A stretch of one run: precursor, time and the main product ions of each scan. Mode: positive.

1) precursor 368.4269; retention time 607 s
101.0637 : 128 | 107.0651 : 132 | 109.1006 : 123 | 119.0835 : 123 | 121.1071 : 159 | 123.0838 : 135 | 128.1091 : 137 | 141.1549 : 110 | 179.1127 : 150 | 207.1349 : 132 | 213.1195 : 121 | 234.1202 : 119 | 239.1901 : 135 | 368.4215 : 1000

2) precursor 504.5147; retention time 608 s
139.1125 : 263 | 149.0995 : 306 | 166.0840 : 292 | 179.0728 : 325 | 199.2133 : 321 | 229.1708 : 278 | 242.2896 : 368 | 254.2785 : 330 | 259.1961 : 306 | 324.3244 : 316 | 492.3857 : 258 | 501.3580 : 292 | 502.3110 : 268 | 504.5113 : 1000

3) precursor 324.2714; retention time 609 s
100.0191 : 124 | 108.0833 : 122 | 126.0340 : 115 | 133.0857 : 111 | 149.0870 : 131 | 151.0570 : 119 | 167.1330 : 113 | 175.1048 : 141 | 216.1184 : 122 | 225.1111 : 113 | 242.1283 : 133 | 282.3181 : 113 | 322.3156 : 182 | 324.2712 : 1000

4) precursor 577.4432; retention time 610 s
175.0773 : 266 | 254.2823 : 414 | 264.2657 : 531 | 282.2784 : 341 | 282.3125 : 376 | 457.4033 : 310 | 515.4016 : 714 | 515.4653 : 321 | 516.4193 : 369 | 517.4283 : 693 | 519.4791 : 297 | 536.5782 : 1000 | 575.4221 : 917 | 577.4493 : 648

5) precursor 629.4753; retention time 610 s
97.0988 : 130 | 111.1237 : 152 | 124.0888 : 125 | 142.1650 : 125 | 164.0154 : 147 | 165.1165 : 145 | 313.2816 : 159 | 314.2762 : 134 | 317.2124 : 177 | 442.2986 : 136 | 490.8121 : 129 | 626.6187 : 127 | 627.6370 : 177 | 629.4751 : 1000

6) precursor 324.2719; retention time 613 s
88.9003 : 103 | 99.0119 : 100 | 121.1485 : 105 | 133.0950 : 82 | 142.1579 : 131 | 174.0282 : 89 | 186.2232 : 82 | 211.0524 : 102 | 241.1614 : 102 | 263.9828 : 84 | 296.1677 : 94 | 299.6982 : 84 | 307.1354 : 107 | 324.2702 : 1000

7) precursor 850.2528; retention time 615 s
223.0630 : 376 | 297.0816 : 217 | 299.0607 : 372 | 355.0702 : 999 | 356.0757 : 286 | 357.0691 : 274 | 359.0275 : 232 | 371.1004 : 1000 | 372.1007 : 444 | 373.0979 : 409 | 429.0888 : 364 | 430.0873 : 263 | 431.0842 : 215 | 445.1201 : 432

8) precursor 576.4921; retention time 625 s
137.1307 : 145 | 151.1786 : 151 | 152.1480 : 154 | 185.1581 : 139 | 265.2491 : 164 | 275.1457 : 145 | 282.3120 : 224 | 284.2967 : 145 | 312.3113 : 147 | 364.9063 : 141 | 515.4023 : 171 | 517.4109 : 151 | 521.6019 : 145 | 576.4904 : 1000

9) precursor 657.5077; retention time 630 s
66.0409 : 134 | 121.0982 : 158 | 123.0859 : 138 | 191.1023 : 160 | 207.2090 : 160 | 251.1278 : 143 | 289.1862 : 141 | 339.2831 : 325 | 353.3027 : 149 | 362.2698 : 158 | 405.3944 : 220 | 412.4003 : 138 | 655.5607 : 171 | 657.5143 : 1000

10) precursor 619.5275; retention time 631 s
257.2224 : 178 | 284.2929 : 146 | 308.2891 : 320 | 309.2978 : 242 | 335.3349 : 208 | 336.3229 : 354 | 337.3400 : 210 | 353.3555 : 251 | 453.2288 : 146 | 509.2739 : 212 | 557.4621 : 309 | 601.5665 : 165 | 617.5096 : 247 | 619.5321 : 1000

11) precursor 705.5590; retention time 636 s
123.1169 : 60 | 184.0736 : 1000 | 184.1210 : 70 | 185.0805 : 209 | 254.2055 : 60 | 467.4575 : 62 | 533.5070 : 62 | 601.0457 : 58 | 605.5479 : 94 | 643.4842 : 67 | 703.3821 : 59 | 703.5136 : 214 | 703.6171 : 92 | 705.5692 : 294

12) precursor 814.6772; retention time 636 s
184.0716 : 1000 | 264.2675 : 441 | 265.2688 : 132 | 282.2765 : 288 | 337.0985 : 155 | 616.6030 : 395 | 617.6006 : 185 | 619.5048 : 137 | 619.6115 : 162 | 634.6004 : 196 | 634.7355 : 144 | 635.6151 : 180 | 675.6276 : 192 | 796.6382 : 235

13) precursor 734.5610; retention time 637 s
135.1230 : 93 | 165.0761 : 103 | 166.0942 : 180 | 180.0983 : 93 | 180.7792 : 137 | 184.0741 : 1000 | 185.0764 : 124 | 279.2309 : 93 | 316.7477 : 111 | 475.3354 : 97 | 482.5218 : 105 | 597.4984 : 129 | 636.5196 : 101 | 731.5693 : 114

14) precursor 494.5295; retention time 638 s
124.1141 : 115 | 182.1926 : 70 | 242.2549 : 76 | 254.2773 : 170 | 255.2889 : 84 | 268.2977 : 84 | 270.2753 : 74 | 272.2935 : 87 | 277.2772 : 61 | 282.3176 : 69 | 422.4066 : 102 | 423.4011 : 110 | 478.5338 : 102 | 494.5315 : 1000

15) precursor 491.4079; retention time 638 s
109.1035 : 840 | 111.1193 : 617 | 114.0891 : 713 | 127.0872 : 649 | 137.1264 : 606 | 158.9406 : 564 | 195.1016 : 596 | 199.1510 : 553 | 254.2476 : 894 | 292.2122 : 585 | 445.3671 : 681 | 489.3455 : 1000 | 489.4193 : 851 | 489.5118 : 691

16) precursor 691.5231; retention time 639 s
111.0920 : 147 | 124.0891 : 484 | 125.0806 : 161 | 210.1230 : 174 | 277.2440 : 154 | 397.2741 : 158 | 538.5889 : 154 | 572.3694 : 170 | 630.4684 : 165 | 688.9327 : 206 | 689.4982 : 278 | 689.5568 : 170 | 689.6114 : 283 | 691.5168 : 1000

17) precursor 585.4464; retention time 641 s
109.1019 : 82 | 111.1142 : 130 | 132.1033 : 97 | 137.1280 : 129 | 139.1349 : 78 | 166.0982 : 101 | 182.1543 : 78 | 249.2525 : 103 | 306.2771 : 203 | 307.3037 : 87 | 529.4337 : 108 | 582.5961 : 128 | 583.5761 : 109 | 585.4476 : 1000

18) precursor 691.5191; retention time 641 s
115.0737 : 154 | 124.0843 : 319 | 130.1093 : 143 | 133.0842 : 198 | 185.1362 : 151 | 434.3308 : 146 | 466.5412 : 206 | 550.5259 : 162 | 687.5222 : 139 | 688.5813 : 162 | 688.6793 : 261 | 689.5257 : 226 | 689.6652 : 160 | 691.5214 : 1000

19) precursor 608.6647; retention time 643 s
121.0993 : 171 | 268.2911 : 265 | 282.3114 : 1000 | 283.2685 : 192 | 283.3138 : 498 | 284.2875 : 228 | 492.5352 : 208 | 520.5826 : 235 | 545.4458 : 185 | 546.4501 : 192 | 605.4579 : 336 | 605.5663 : 159 | 606.4722 : 263 | 606.5428 : 225

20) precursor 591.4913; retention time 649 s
105.0686 : 121 | 166.0925 : 161 | 171.1159 : 116 | 264.2674 : 124 | 310.3046 : 133 | 311.3083 : 138 | 475.3355 : 128 | 486.3606 : 122 | 530.4490 : 179 | 531.4675 : 335 | 532.4703 : 141 | 588.5611 : 168 | 589.4762 : 216 | 591.4907 : 1000

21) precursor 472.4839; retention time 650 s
98.1096 : 83 | 132.1147 : 79 | 138.1381 : 76 | 147.0523 : 86 | 159.1107 : 88 | 191.1042 : 94 | 203.1367 : 76 | 204.1238 : 97 | 235.1236 : 86 | 255.2892 : 77 | 349.3408 : 88 | 470.3219 : 77 | 470.3788 : 284 | 472.4838 : 1000

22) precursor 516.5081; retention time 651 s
132.1010 : 123 | 197.1974 : 123 | 252.2643 : 134 | 256.2790 : 150 | 257.1602 : 132 | 264.2679 : 962 | 277.1740 : 138 | 282.2792 : 210 | 282.3138 : 138 | 457.3830 : 125 | 460.2502 : 130 | 513.5223 : 286 | 513.5654 : 342 | 514.5323 : 1000

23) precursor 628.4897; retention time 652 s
166.0917 : 96 | 191.1823 : 126 | 236.2541 : 93 | 341.4189 : 107 | 342.3047 : 102 | 464.5613 : 96 | 510.5642 : 93 | 521.5822 : 119 | 560.5018 : 1000 | 561.5082 : 364 | 562.5058 : 98 | 569.4517 : 144 | 572.4785 : 173 | 593.5188 : 93

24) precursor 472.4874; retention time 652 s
169.0611 : 86 | 175.0367 : 100 | 194.0790 : 72 | 228.1128 : 77 | 245.2642 : 98 | 272.1714 : 86 | 281.1609 : 80 | 408.1653 : 97 | 459.7837 : 104 | 469.8330 : 72 | 470.3759 : 425 | 470.4432 : 72 | 470.5011 : 76 | 472.4876 : 1000

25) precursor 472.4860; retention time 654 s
102.0912 : 97 | 123.1211 : 92 | 135.0096 : 86 | 139.1450 : 108 | 209.1161 : 81 | 245.2530 : 81 | 366.3101 : 89 | 368.6650 : 83 | 373.3552 : 84 | 425.4570 : 92 | 441.2743 : 89 | 470.3810 : 598 | 470.5346 : 93 | 472.4858 : 1000

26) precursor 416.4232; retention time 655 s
102.1170 : 130 | 107.0872 : 110 | 158.0844 : 137 | 206.1938 : 149 | 267.1367 : 99 | 313.1973 : 106 | 338.2475 : 99 | 367.4169 : 101 | 371.2484 : 145 | 371.3518 : 116 | 397.4200 : 106 | 414.2698 : 101 | 414.3698 : 101 | 416.4211 : 1000

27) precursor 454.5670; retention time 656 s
107.1018 : 342 | 170.2181 : 281 | 198.2544 : 311 | 202.2490 : 286 | 205.2166 : 286 | 213.2678 : 316 | 226.2868 : 760 | 230.2833 : 709 | 258.3178 : 1000 | 284.2819 : 342 | 285.2682 : 373 | 345.3311 : 286 | 452.3913 : 362 | 452.6812 : 281

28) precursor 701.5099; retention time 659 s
125.0149 : 114 | 133.1051 : 149 | 157.0549 : 127 | 184.1006 : 1000 | 207.1562 : 113 | 265.3115 : 174 | 308.2977 : 116 | 333.2457 : 122 | 563.5964 : 127 | 662.2440 : 131 | 685.5386 : 379 | 686.5348 : 408 | 687.5567 : 113 | 701.5123 : 481

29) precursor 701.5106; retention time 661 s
125.0167 : 112 | 164.0339 : 119 | 184.1002 : 1000 | 185.1022 : 173 | 186.1147 : 94 | 256.2556 : 101 | 395.3259 : 103 | 560.5896 : 126 | 608.4802 : 119 | 673.6644 : 114 | 685.5316 : 276 | 686.5318 : 117 | 687.5375 : 93 | 701.5053 : 610

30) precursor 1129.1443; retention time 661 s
126.1215 : 144 | 340.8216 : 147 | 356.3496 : 147 | 426.9331 : 153 | 465.4637 : 153 | 465.6568 : 157 | 466.6687 : 1000 | 466.7614 : 181 | 467.6717 : 209 | 468.2224 : 151 | 468.8409 : 183 | 469.4858 : 147 | 469.5425 : 168 | 634.0556 : 164

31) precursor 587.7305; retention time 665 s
97.1190 : 169 | 251.9246 : 157 | 294.8172 : 148 | 306.3723 : 1000 | 307.3817 : 353 | 309.2375 : 146 | 438.4717 : 155 | 476.7300 : 174 | 529.5880 : 186 | 529.6182 : 200 | 529.7020 : 196 | 530.8008 : 174 | 584.7853 : 279 | 585.8130 : 303

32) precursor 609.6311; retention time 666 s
103.1125 : 110 | 133.1031 : 174 | 177.1407 : 109 | 230.1925 : 122 | 241.1322 : 107 | 264.3170 : 105 | 283.3109 : 169 | 293.3517 : 109 | 353.2736 : 118 | 494.6025 : 160 | 521.6660 : 109 | 538.6938 : 141 | 607.7534 : 112 | 609.6263 : 1000

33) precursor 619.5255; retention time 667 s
237.2450 : 132 | 254.2843 : 191 | 282.3150 : 297 | 284.2891 : 245 | 492.5597 : 185 | 510.5690 : 147 | 557.4581 : 478 | 557.4908 : 385 | 559.5079 : 421 | 560.5005 : 312 | 560.5954 : 211 | 617.4781 : 337 | 617.5102 : 450 | 619.5277 : 1000

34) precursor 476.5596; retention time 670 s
99.1326 : 158 | 159.1343 : 154 | 164.1511 : 139 | 207.1936 : 126 | 252.3193 : 143 | 322.0351 : 122 | 359.8311 : 147 | 362.3355 : 147 | 447.5479 : 141 | 456.0536 : 143 | 473.4436 : 177 | 473.5497 : 177 | 474.5258 : 197 | 476.5582 : 1000

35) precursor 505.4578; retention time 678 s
106.0798 : 420 | 125.1007 : 426 | 163.1456 : 379 | 205.1908 : 385 | 235.2462 : 479 | 256.2662 : 592 | 266.2479 : 385 | 270.3209 : 426 | 282.3136 : 367 | 284.2885 : 450 | 302.2495 : 367 | 492.5410 : 461 | 503.4108 : 367 | 503.5292 : 1000

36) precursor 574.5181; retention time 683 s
110.0745 : 78 | 266.2586 : 89 | 278.2058 : 76 | 311.2941 : 96 | 312.2971 : 94 | 314.3154 : 85 | 367.3125 : 88 | 384.3674 : 78 | 515.4630 : 74 | 536.1279 : 74 | 571.5287 : 262 | 572.5318 : 79 | 572.5864 : 145 | 574.5182 : 1000

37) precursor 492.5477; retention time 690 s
109.1008 : 121 | 111.1214 : 132 | 124.0884 : 125 | 148.0862 : 121 | 153.1012 : 150 | 155.9949 : 158 | 240.2738 : 187 | 242.2816 : 261 | 282.3084 : 136 | 293.1339 : 154 | 454.4904 : 140 | 477.8885 : 132 | 478.5305 : 234 | 492.5442 : 1000

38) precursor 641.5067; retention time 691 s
125.1289 : 194 | 252.2611 : 248 | 253.2697 : 183 | 264.2671 : 945 | 265.2684 : 355 | 282.2732 : 300 | 283.2661 : 156 | 284.2634 : 134 | 329.1651 : 123 | 574.5189 : 183 | 575.5143 : 117 | 585.4760 : 230 | 604.5987 : 127 | 641.5040 : 1000

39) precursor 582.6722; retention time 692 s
113.1137 : 191 | 138.1257 : 162 | 282.0461 : 175 | 298.3533 : 560 | 299.3664 : 165 | 310.3539 : 173 | 311.3431 : 474 | 314.3191 : 217 | 400.3039 : 165 | 521.6780 : 259 | 580.4518 : 167 | 580.6937 : 181 | 580.7134 : 259 | 582.6736 : 1000

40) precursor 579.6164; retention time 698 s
133.0963 : 144 | 205.1554 : 146 | 241.2830 : 144 | 254.2826 : 856 | 255.2826 : 227 | 282.3138 : 1000 | 283.3132 : 219 | 298.3103 : 306 | 299.3119 : 146 | 311.2897 : 345 | 492.5396 : 294 | 494.5496 : 195 | 520.5828 : 215 | 522.5782 : 177

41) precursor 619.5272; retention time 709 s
148.0892 : 139 | 149.1360 : 125 | 166.0980 : 199 | 254.2832 : 306 | 255.2397 : 250 | 255.2845 : 292 | 269.2608 : 143 | 282.3196 : 123 | 283.2660 : 308 | 337.3034 : 125 | 559.5178 : 157 | 560.5063 : 171 | 617.4939 : 426 | 619.5285 : 1000

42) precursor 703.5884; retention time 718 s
97.1037 : 125 | 135.0320 : 158 | 182.1252 : 140 | 183.9971 : 132 | 184.0747 : 1000 | 185.0737 : 162 | 339.2961 : 272 | 510.5585 : 130 | 522.5941 : 134 | 588.5428 : 175 | 700.6703 : 192 | 701.5634 : 199 | 701.6031 : 214 | 701.6635 : 169

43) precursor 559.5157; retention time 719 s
139.1268 : 181 | 163.0854 : 160 | 191.1826 : 133 | 225.7595 : 152 | 257.1715 : 148 | 282.2817 : 518 | 287.3276 : 139 | 297.2759 : 158 | 308.2921 : 254 | 325.3276 : 285 | 499.4310 : 131 | 501.4646 : 235 | 557.5889 : 152 | 559.5186 : 1000

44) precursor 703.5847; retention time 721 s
125.0895 : 134 | 183.9624 : 158 | 184.0706 : 1000 | 185.0720 : 128 | 314.2684 : 141 | 340.3353 : 130 | 422.4305 : 145 | 446.4207 : 134 | 510.5559 : 171 | 647.5482 : 134 | 700.5798 : 130 | 701.5822 : 405 | 701.6660 : 294 | 701.7036 : 186

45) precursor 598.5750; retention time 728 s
120.0900 : 120 | 124.0938 : 120 | 153.1485 : 147 | 239.1012 : 122 | 270.3056 : 128 | 311.2943 : 1000 | 311.3416 : 181 | 312.2958 : 221 | 312.3380 : 124 | 347.0582 : 137 | 530.5229 : 149 | 596.5444 : 196 | 596.6014 : 139 | 598.5792 : 236

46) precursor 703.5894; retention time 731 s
104.1037 : 149 | 105.1080 : 166 | 165.1019 : 142 | 166.1021 : 193 | 173.1459 : 133 | 184.0720 : 1000 | 185.0769 : 158 | 197.1596 : 177 | 426.1294 : 130 | 589.5801 : 175 | 641.6058 : 138 | 700.6590 : 501 | 701.5786 : 219 | 701.6356 : 277

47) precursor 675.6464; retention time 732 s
47.9191 : 171 | 111.1047 : 155 | 164.1096 : 144 | 166.1125 : 1000 | 167.1192 : 219 | 193.1068 : 134 | 236.2637 : 137 | 255.2553 : 287 | 275.9944 : 144 | 292.3257 : 248 | 491.3247 : 155 | 613.5834 : 148 | 616.6344 : 137 | 673.6105 : 294

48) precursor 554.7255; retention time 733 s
111.1491 : 139 | 156.1018 : 125 | 492.6926 : 186 | 493.6763 : 175 | 493.7055 : 154 | 494.6929 : 154 | 508.6915 : 666 | 509.0843 : 149 | 509.6897 : 117 | 510.6985 : 199 | 511.6953 : 121 | 536.6713 : 113 | 551.7729 : 316 | 554.7228 : 1000

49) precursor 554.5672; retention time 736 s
104.0711 : 177 | 165.1246 : 149 | 254.2830 : 181 | 264.2640 : 340 | 269.3061 : 151 | 282.3120 : 155 | 283.3080 : 208 | 311.3687 : 174 | 493.5604 : 187 | 494.5659 : 325 | 508.5478 : 272 | 510.5443 : 232 | 534.5625 : 279 | 554.5639 : 1000

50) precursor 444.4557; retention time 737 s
121.0611 : 97 | 124.0958 : 128 | 166.1223 : 90 | 187.1552 : 88 | 203.0613 : 103 | 231.2063 : 112 | 237.1469 : 92 | 238.0508 : 92 | 275.1768 : 84 | 307.1599 : 82 | 311.1162 : 117 | 382.2498 : 95 | 442.3655 : 93 | 444.4541 : 1000

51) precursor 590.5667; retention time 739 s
97.0991 : 56 | 307.3124 : 189 | 308.2968 : 1000 | 309.2983 : 218 | 310.3127 : 72 | 325.3235 : 355 | 325.3741 : 101 | 326.3239 : 82 | 327.3346 : 115 | 571.5551 : 62 | 587.4970 : 69 | 587.6175 : 89 | 588.5417 : 153 | 590.5754 : 269

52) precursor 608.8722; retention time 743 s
93.1008 : 324 | 233.0443 : 346 | 239.1814 : 313 | 339.3852 : 335 | 454.6559 : 497 | 492.7324 : 313 | 520.7576 : 1000 | 521.7727 : 419 | 522.7782 : 330 | 552.7910 : 352 | 577.7245 : 575 | 605.8563 : 369 | 606.7719 : 542 | 606.8754 : 458

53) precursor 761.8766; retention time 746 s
184.1329 : 1000 | 239.1730 : 250 | 299.1626 : 278 | 355.1830 : 191 | 359.1463 : 191 | 360.1513 : 195 | 429.2301 : 260 | 481.7143 : 219 | 494.7381 : 380 | 503.2771 : 182 | 759.8298 : 308 | 759.8546 : 293 | 759.8670 : 269 | 761.8728 : 308

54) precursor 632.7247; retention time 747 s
46.0100 : 92 | 98.8682 : 114 | 122.0939 : 88 | 123.1121 : 265 | 124.1074 : 1000 | 125.0932 : 138 | 250.9492 : 89 | 264.3066 : 199 | 325.3706 : 125 | 506.5554 : 89 | 569.2790 : 107 | 629.5875 : 105 | 630.9449 : 91 | 632.7230 : 118

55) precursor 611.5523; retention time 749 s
161.9404 : 156 | 241.1904 : 143 | 282.3153 : 1000 | 283.3185 : 173 | 284.3033 : 150 | 343.2924 : 135 | 482.5467 : 141 | 483.5356 : 143 | 493.6632 : 135 | 509.5854 : 152 | 520.5950 : 365 | 608.5974 : 192 | 609.5969 : 137 | 611.5524 : 985

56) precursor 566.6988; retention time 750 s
111.1350 : 175 | 166.1608 : 155 | 180.2036 : 155 | 223.2031 : 172 | 256.2972 : 257 | 279.2186 : 160 | 282.3312 : 352 | 284.3346 : 247 | 300.3657 : 167 | 311.3470 : 1000 | 311.3866 : 160 | 517.6103 : 155 | 520.6611 : 192 | 564.7035 : 277

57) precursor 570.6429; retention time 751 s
104.0901 : 50 | 122.1022 : 83 | 133.1076 : 43 | 283.3129 : 96 | 291.2865 : 42 | 311.3465 : 1000 | 312.3498 : 315 | 313.3542 : 60 | 511.6565 : 47 | 530.6228 : 103 | 531.6282 : 98 | 567.7126 : 51 | 568.6807 : 79 | 570.6387 : 190

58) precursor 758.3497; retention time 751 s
149.0705 : 236 | 184.1044 : 1000 | 225.0844 : 287 | 239.1354 : 536 | 249.2214 : 236 | 281.1212 : 241 | 282.0963 : 213 | 299.1123 : 534 | 355.1323 : 391 | 417.1229 : 276 | 429.1674 : 222 | 430.1701 : 308 | 503.2009 : 326 | 756.8333 : 228

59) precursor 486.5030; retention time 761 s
114.0919 : 113 | 123.1129 : 74 | 132.1090 : 122 | 159.0619 : 107 | 165.0895 : 89 | 189.1653 : 70 | 190.0933 : 68 | 247.2037 : 113 | 373.2765 : 111 | 397.2331 : 94 | 470.4292 : 78 | 483.5448 : 190 | 483.5753 : 133 | 486.5046 : 1000

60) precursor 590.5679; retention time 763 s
113.1447 : 126 | 124.0807 : 137 | 142.0896 : 128 | 182.8569 : 182 | 265.1412 : 144 | 282.2792 : 171 | 304.2865 : 137 | 310.3153 : 146 | 313.2733 : 207 | 500.4828 : 164 | 530.6427 : 137 | 587.5568 : 184 | 588.5484 : 216 | 590.5680 : 1000

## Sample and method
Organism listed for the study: Pseudomonas aeruginosa group
MS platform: maXis
Setting: pH 5.5
Material: sputum culture in artificial CF medium
Health: cystic fibrosis
Title: WinCF pH Experiments
